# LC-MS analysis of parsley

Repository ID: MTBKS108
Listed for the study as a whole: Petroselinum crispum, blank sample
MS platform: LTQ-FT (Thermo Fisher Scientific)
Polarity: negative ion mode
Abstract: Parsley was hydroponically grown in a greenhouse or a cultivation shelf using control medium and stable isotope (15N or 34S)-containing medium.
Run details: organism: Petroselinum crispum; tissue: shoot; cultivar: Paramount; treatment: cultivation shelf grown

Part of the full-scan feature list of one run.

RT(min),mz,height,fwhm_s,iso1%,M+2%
51.72,560.326,5.8e4,22,-,-
51.72,677.026,5.7e4,22,-,-
51.72,847.455,5.4e4,13,29,-
51.72,614.224,5.4e4,28,-,-
51.72,562.076,5.3e4,22,-,-
51.72,673.227,5.2e4,19,-,-
51.72,847.074,4.7e4,20,-,-
51.72,675.755,4.7e4,22,-,-
51.72,518.840,4.2e4,24,-,-
51.72,507.208,4.0e4,13,-,-
51.72,563.837,3.8e4,22,-,-
51.72,483.074,3.6e4,20,-,-
51.72,483.723,3.6e4,19,-,-
51.72,469.213,3.5e4,15,33,-
51.72,674.488,3.4e4,21,-,-
51.72,527.235,3.2e4,19,-,-
51.72,559.455,3.2e4,22,-,-
51.72,671.970,3.1e4,21,-,-
51.72,1343.905,3.1e4,19,-,-
51.72,845.085,2.9e4,32,-,-
51.72,517.349,2.9e4,19,-,-
51.72,560.763,2.8e4,22,-,-
51.72,613.695,2.7e4,24,-,-
51.72,519.589,2.7e4,19,63,-
51.72,518.094,2.7e4,22,-,-
51.72,549.125,2.6e4,19,-,-
51.72,1354.017,2.5e4,22,-,-
51.72,520.717,2.5e4,24,-,-
51.72,1107.397,2.4e4,19,-,-
51.72,469.242,2.3e4,15,-,-
51.72,481.781,2.2e4,20,-,-
51.72,511.240,2.2e4,17,-,-
51.72,480.816,2.1e4,19,-,-
51.75,557.245,1.2e5,19,25,-
51.75,843.105,9.2e4,22,-,-
51.75,883.431,7.6e4,17,46,26
51.75,612.651,7.1e4,24,-,-
51.75,517.721,6.6e4,24,-,-
51.75,1120.629,6.0e4,20,-,-
51.75,614.200,5.9e4,13,-,-
51.75,967.429,5.9e4,24,-,-
51.75,748.650,5.9e4,17,-,-
51.75,747.096,5.8e4,20,-,-
51.75,1124.128,5.5e4,20,-,-
51.75,481.137,4.7e4,24,-,-
51.75,1127.650,4.7e4,20,-,-
51.75,1122.376,4.4e4,20,-,-
51.75,839.174,4.3e4,20,-,-
51.75,610.572,4.2e4,20,-,-
51.75,1125.887,3.7e4,20,-,-
51.75,846.078,3.5e4,24,-,-
51.75,543.172,3.4e4,15,-,-
51.75,482.104,3.4e4,20,-,-
51.75,615.795,3.2e4,22,-,-
51.75,1029.384,3.0e4,11,-,-
51.75,1348.940,3.0e4,19,-,-
51.75,479.854,2.9e4,22,-,-
51.75,553.191,2.8e4,24,-,-
51.75,564.722,2.7e4,19,-,-
51.75,692.155,2.5e4,20,-,-
51.75,751.777,2.5e4,17,-,-
51.75,450.507,2.2e4,24,-,-
51.75,480.174,2.2e4,19,-,-
51.75,423.214,2.2e4,14,-,-
51.75,325.170,2.1e4,13,-,-
51.79,962.256,6.2e4,22,-,-
51.79,959.691,5.5e4,22,-,-
51.79,705.203,5.4e4,34,33,-
51.79,518.467,3.4e4,24,-,-
51.79,1105.553,3.4e4,13,-,-
51.79,789.691,3.4e4,20,-,-
51.79,841.135,3.2e4,20,-,-
51.79,1381.932,3.1e4,15,-,-
51.79,480.495,2.7e4,19,-,-
51.79,921.300,2.5e4,20,-,-
51.79,717.203,2.4e4,17,-,-
51.79,520.340,2.4e4,22,-,-
51.79,611.610,2.3e4,22,-,-
51.79,482.427,2.3e4,22,-,-
51.79,900.366,2.2e4,19,76,-
51.79,966.131,2.2e4,30,-,-
51.79,1129.420,2.1e4,22,-,-
51.79,691.262,2.1e4,13,-,-
51.82,690.984,4.7e4,19,-,-
51.82,1137.575,3.9e4,8,-,-
51.82,552.789,3.9e4,21,-,-
51.82,851.392,2.5e4,17,-,-
51.86,691.151,6.1e4,22,-,-
51.86,961.430,2.2e4,8,-,-
51.89,1043.233,6.2e4,15,52,-
51.89,691.000,2.8e4,19,-,-
51.89,552.801,2.5e4,6,-,-
51.92,933.471,2.7e4,13,-,-
51.95,1027.461,9.5e4,11,50,-
51.95,1143.453,5.3e4,15,51,17
51.95,851.356,4.8e4,25,40,-
51.95,1159.469,4.7e4,9,46,-
51.95,789.282,4.6e4,15,35,-
51.95,961.241,3.7e4,15,-,-
51.98,845.381,5.9e4,11,49,-
51.98,697.271,3.7e4,13,49,-
52.01,510.219,4.6e4,17,18,-
52.01,1097.373,3.8e4,15,52,23
52.01,1167.452,2.6e4,11,63,23
52.04,875.355,4.0e4,15,44,-
52.07,1141.401,3.2e4,14,57,27
52.07,953.257,2.5e4,12,35,-
52.11,557.188,3.0e4,16,28,-
52.14,649.177,6.7e4,18,31,-
52.14,383.135,5.6e4,20,23,-
52.14,991.252,3.4e4,16,63,17
52.14,1207.281,3.3e4,21,50,22
52.21,603.136,4.0e4,21,55,-
52.21,573.256,2.3e4,35,38,-
52.24,650.144,8.6e4,156,-,-
52.24,699.250,4.6e4,15,39,-
52.28,709.162,4.0e4,15,28,-
52.28,687.286,3.0e4,15,32,-
52.28,663.156,2.1e4,13,47,-
52.31,625.271,4.9e4,24,29,8
52.31,413.145,3.2e4,18,23,-
52.35,781.198,5.1e4,16,42,10
52.35,527.244,2.8e4,14,28,-
52.39,481.229,7.6e4,16,25,6
52.39,577.287,2.7e4,24,30,-
52.43,685.380,3.2e4,28,-,-
52.47,567.230,3.8e4,41,33,-
52.47,577.231,3.6e4,14,28,-
52.50,471.130,2.6e4,18,26,-
52.54,919.288,3.0e4,16,43,-
52.54,855.199,2.3e4,19,47,-
52.58,779.204,6.9e4,16,43,-
52.62,751.188,4.1e4,16,32,14
52.62,721.161,2.3e4,14,29,-
52.66,495.245,2.2e4,16,-,-
52.74,635.162,3.0e4,18,27,-
52.74,681.167,2.7e4,16,39,-
52.78,781.219,4.7e4,16,37,13
52.78,625.235,3.7e4,18,37,-
52.81,749.229,6.9e4,14,33,9
52.81,447.224,5.2e4,14,29,-
52.85,718.174,4.6e4,18,78,-
52.85,781.198,2.9e4,20,54,17
52.93,613.250,4.0e4,18,32,-
52.96,863.334,3.1e4,18,55,-
53.00,775.303,9.6e4,16,36,7
53.00,605.318,2.2e4,20,24,-
53.04,701.266,2.9e4,18,41,-
53.04,855.199,2.9e4,18,49,17
53.04,719.219,2.3e4,20,42,-
53.12,849.246,4.2e4,18,44,13
53.15,631.224,1.0e5,16,30,5
53.19,541.250,9.8e4,13,23,-
53.19,567.229,4.2e4,22,21,-
53.19,993.362,4.1e4,18,51,13
53.19,535.240,3.8e4,13,24,-
53.19,579.229,3.6e4,16,23,-
53.19,583.167,3.0e4,15,29,-
53.19,771.380,2.8e4,20,40,-
53.26,589.156,4.8e4,15,23,-
53.26,645.256,4.2e4,17,37,-
53.26,495.245,3.4e4,21,21,-
53.30,509.166,2.6e4,17,-,-
53.33,423.223,7.5e4,15,19,-
53.33,507.151,3.1e4,15,24,-
53.33,486.219,2.2e4,17,23,-
53.37,825.188,3.1e4,17,48,-
53.37,536.204,2.1e4,16,33,-
53.40,471.130,5.4e4,28,26,-
53.40,631.167,5.0e4,23,29,6
53.40,1041.289,2.3e4,12,64,-
53.43,685.380,3.8e4,17,37,-
53.47,613.250,9.0e4,15,30,-
53.47,481.229,4.5e4,15,25,-
53.47,623.198,2.6e4,23,35,-
53.54,991.346,2.7e4,16,47,-
53.54,719.219,2.5e4,13,35,-
53.61,815.276,4.7e4,18,49,-
53.61,437.239,3.0e4,16,-,-
53.61,637.271,2.4e4,16,33,-
53.69,803.204,1.1e5,20,43,-
53.69,631.224,4.3e4,16,28,-
53.69,529.135,4.1e4,24,24,-
53.73,863.334,8.2e4,16,36,11
53.73,877.277,6.3e4,18,45,13
53.77,437.239,5.1e4,13,21,-
53.77,795.178,4.5e4,16,39,-
53.84,813.224,3.1e4,18,47,-
53.88,579.230,7.5e4,17,30,5
53.88,617.262,5.3e4,17,40,-
53.88,688.182,2.6e4,18,80,-
53.92,805.720,4.4e4,13,24,-
53.92,733.235,2.9e4,13,33,-
53.99,679.188,2.7e4,14,40,-
53.99,761.194,2.4e4,16,30,-
53.99,659.272,2.2e4,18,-,-
54.02,495.245,2.8e4,35,22,-
54.02,633.182,2.1e4,16,32,-
54.06,771.381,2.5e4,20,50,15
54.10,993.362,7.2e4,16,47,14
54.10,651.323,5.3e4,13,31,-
54.14,1033.321,2.6e4,13,47,-
54.18,577.287,6.8e4,17,26,-
54.18,471.187,2.4e4,17,19,-
54.21,509.224,6.8e4,17,24,-
54.21,517.193,5.2e4,15,28,-
54.21,481.229,4.8e4,15,21,-
54.25,1095.394,2.2e4,22,62,20
54.29,551.344,2.8e4,39,29,-
54.32,773.287,2.4e4,17,37,-
54.35,877.278,2.4e4,20,-,-
54.42,1095.278,2.4e4,15,70,-
54.42,943.267,2.3e4,13,50,-
54.46,669.146,3.5e4,15,27,-
54.51,1021.320,8.4e4,15,53,17
54.51,1025.293,4.8e4,16,48,21
54.51,551.214,2.9e4,15,32,-
54.51,575.271,2.7e4,20,38,-
54.54,807.237,3.4e4,16,43,-
54.58,683.161,2.9e4,16,34,-
54.61,1199.348,2.6e4,17,62,37
54.65,659.272,1.2e5,17,36,5
54.65,709.271,2.5e4,11,33,-
54.68,1087.388,2.6e4,17,53,19
54.72,597.255,7.5e4,15,28,-
54.72,500.235,6.4e4,17,22,-
54.72,909.377,3.9e4,26,53,14
54.72,673.251,3.5e4,17,44,-
54.72,473.216,2.8e4,19,24,32
54.83,617.261,5.1e4,17,33,6
54.90,572.256,5.0e4,14,24,-
54.90,545.237,2.3e4,12,23,36
54.93,509.260,1.0e5,16,22,-
54.93,1081.415,2.5e4,29,67,27
54.97,1125.441,3.7e4,10,49,17
55.00,731.183,3.3e4,19,80,-
55.00,1053.421,2.4e4,12,49,-
55.00,945.214,2.3e4,24,-,-
55.03,1003.253,6.0e4,17,66,15
55.03,659.256,2.5e4,30,-,-
55.07,957.305,3.2e4,15,58,-
55.07,852.276,2.4e4,11,-,-
55.10,1257.393,2.7e4,11,63,-
55.14,1089.421,9.2e4,14,47,18
55.14,691.151,3.2e4,26,48,-
55.14,865.221,2.5e4,16,46,-
55.14,614.189,2.2e4,24,37,-
55.18,557.115,3.2e4,39,45,13
55.22,745.236,8.0e4,14,40,11
55.22,690.959,2.2e4,24,-,-
55.26,836.199,6.1e4,20,96,-
55.26,469.151,2.4e4,24,37,-
55.30,514.144,9.7e4,28,-,-
55.30,1207.280,3.4e4,28,67,-
55.30,591.339,2.9e4,56,29,-
55.30,953.274,2.8e4,15,46,21
55.30,1087.311,2.2e4,18,-,-
55.33,559.145,7.7e4,12,35,8
55.33,1007.378,6.2e4,13,44,17
55.33,495.245,5.3e4,15,28,-
55.33,829.221,4.6e4,17,48,-
55.33,1115.772,2.2e4,20,-,-
55.43,437.239,9.7e4,19,21,-
55.43,943.268,4.8e4,12,45,-
55.43,909.378,3.9e4,14,53,20
55.47,837.247,3.8e4,14,41,16
55.47,1139.328,2.6e4,14,49,-
55.51,1067.400,2.6e4,15,68,-
55.61,509.260,5.5e4,13,26,-
55.61,659.272,3.5e4,21,38,-
55.61,572.256,2.7e4,11,18,-
55.65,819.235,8.4e4,15,42,10
55.65,1201.364,5.5e4,13,57,23
55.65,909.435,2.6e4,13,49,-
55.72,837.413,3.1e4,16,44,-
55.75,799.340,9.9e4,11,43,12
55.75,401.182,9.7e4,16,19,-
55.75,355.176,6.5e4,16,18,-
55.75,399.166,4.4e4,13,-,-
55.75,979.347,3.7e4,16,56,-
55.79,1245.442,6.3e4,11,76,-
55.83,637.154,2.9e4,14,-,-
55.87,871.305,3.0e4,14,41,-
55.91,615.197,5.3e4,20,-,-
55.91,1285.270,4.8e4,12,54,-
55.91,615.342,3.1e4,23,-,-
55.91,614.998,3.1e4,20,-,-
55.91,1269.307,3.0e4,14,84,-
55.91,987.321,2.8e4,12,-,-
55.95,123.037,6.9e4,22,-,-
55.95,1265.320,5.9e4,21,71,-
55.95,991.348,4.8e4,14,-,-
55.95,502.511,2.8e4,21,-,-
55.95,617.989,2.2e4,18,-,-
55.99,923.264,6.4e4,16,162,-
55.99,1231.410,6.4e4,17,81,41
55.99,615.150,6.3e4,22,44,27
55.99,1035.375,5.0e4,14,-,-
55.99,615.202,3.8e4,20,-,-
55.99,1231.436,2.5e4,15,-,-
55.99,1231.473,2.4e4,9,-,-
55.99,1253.334,2.3e4,17,70,-
56.03,1231.855,1.1e5,15,35,-
56.03,615.145,8.0e4,20,61,-
56.03,614.184,6.4e4,26,-,-
56.03,615.132,3.3e4,20,-,-
56.03,615.225,2.5e4,20,-,-
56.03,615.234,2.1e4,9,-,-
56.06,1053.423,1.0e5,13,68,-
56.06,1335.367,6.4e4,8,68,-
56.06,1263.383,3.4e4,8,-,-
56.06,615.207,3.4e4,20,-,-
56.06,615.216,2.8e4,22,-,-
56.06,615.118,2.7e4,18,-,-
56.10,615.188,1.1e5,22,-,-
56.10,1202.335,7.1e4,8,-,-
56.10,789.697,5.4e4,30,-,-
56.10,719.183,4.8e4,14,-,-
56.10,615.099,2.3e4,24,-,-
56.13,1173.816,1.2e5,7,-,-
56.13,1277.323,9.5e4,11,47,-
56.13,943.269,9.2e4,16,55,-
56.13,894.243,6.1e4,9,54,-
56.13,325.168,4.4e4,18,-,-
56.13,368.522,3.8e4,20,-,-
56.13,1176.273,3.3e4,12,-,-
56.16,865.222,8.5e4,9,99,-
56.16,1105.525,6.5e4,18,-,-
56.16,949.302,6.1e4,16,-,-
56.16,1107.389,5.8e4,35,-,-
56.16,1174.366,5.7e4,9,-,-
56.16,394.843,3.2e4,32,-,-
56.16,609.538,2.2e4,19,-,-
56.18,671.969,6.0e4,44,-,-
56.18,1205.336,4.4e4,10,-,-
56.18,368.514,4.0e4,19,-,-
56.18,394.835,3.3e4,18,-,-
56.18,557.166,3.2e4,40,-,-
56.18,1173.444,2.6e4,9,-,-
56.22,1234.432,8.7e4,10,54,-
56.22,959.323,8.1e4,17,-,-
56.22,1105.567,6.2e4,21,-,-
56.22,394.853,3.1e4,16,-,-
56.22,470.154,2.6e4,32,-,-
56.25,675.755,1.1e5,46,-,-
56.25,1122.375,1.0e5,42,-,-
56.25,1125.887,1.0e5,35,-,-
56.25,1127.651,9.8e4,39,-,-
56.25,518.840,9.6e4,44,-,-
56.25,483.075,8.4e4,44,-,-
56.25,559.454,7.8e4,44,-,-
56.25,613.696,7.7e4,44,-,-
56.25,1129.422,7.2e4,28,-,-
56.25,479.853,6.5e4,46,-,-
56.25,691.153,6.2e4,36,-,-
56.25,519.590,6.0e4,46,71,-
56.25,562.515,5.4e4,39,-,-
56.25,520.341,5.1e4,44,-,-
56.25,481.781,4.7e4,42,-,-
56.25,1029.232,4.1e4,14,-,-
56.25,449.944,3.8e4,35,-,-
56.25,558.586,3.5e4,39,-,-
56.25,521.095,3.4e4,21,-,-
56.29,552.781,1.0e5,30,-,-
56.29,563.838,8.9e4,44,-,-
56.29,518.467,8.6e4,46,-,-
56.29,1348.940,8.1e4,39,-,-
56.29,789.676,7.7e4,30,-,-
56.29,1343.904,6.8e4,41,-,-
56.29,1115.413,6.6e4,30,-,-
56.29,450.507,6.5e4,42,-,-
56.29,482.427,6.1e4,46,-,-
56.29,751.779,6.0e4,31,-,-
56.29,966.132,5.8e4,46,-,-
56.29,349.093,5.1e4,35,-,-
56.29,1351.339,4.5e4,14,200,-
56.29,1118.885,4.0e4,33,-,-
56.29,1116.458,3.8e4,21,-,-
56.29,520.969,3.7e4,28,-,-
56.29,368.518,3.6e4,31,-,-
56.29,516.729,3.5e4,46,-,-
56.29,557.215,2.6e4,31,-,-
56.29,1104.844,2.4e4,21,-,-
56.29,1116.609,2.4e4,21,-,-
56.29,557.202,2.3e4,31,-,-
56.29,557.078,2.3e4,27,-,-
56.33,673.226,9.7e4,39,-,-
56.33,614.210,8.9e4,23,-,-
56.33,469.151,8.2e4,44,-,-
56.33,552.790,7.6e4,18,-,-
56.33,1354.018,7.1e4,41,-,-
56.33,520.718,6.4e4,44,-,-
56.33,564.723,5.5e4,39,-,-
56.33,480.815,5.1e4,39,-,-
56.33,502.536,4.9e4,10,-,-
56.33,1397.353,4.7e4,12,-,-
56.33,611.609,4.7e4,39,-,-
56.33,451.072,4.3e4,44,-,-
56.33,516.235,4.3e4,46,-,-
56.33,448.262,4.1e4,42,-,-
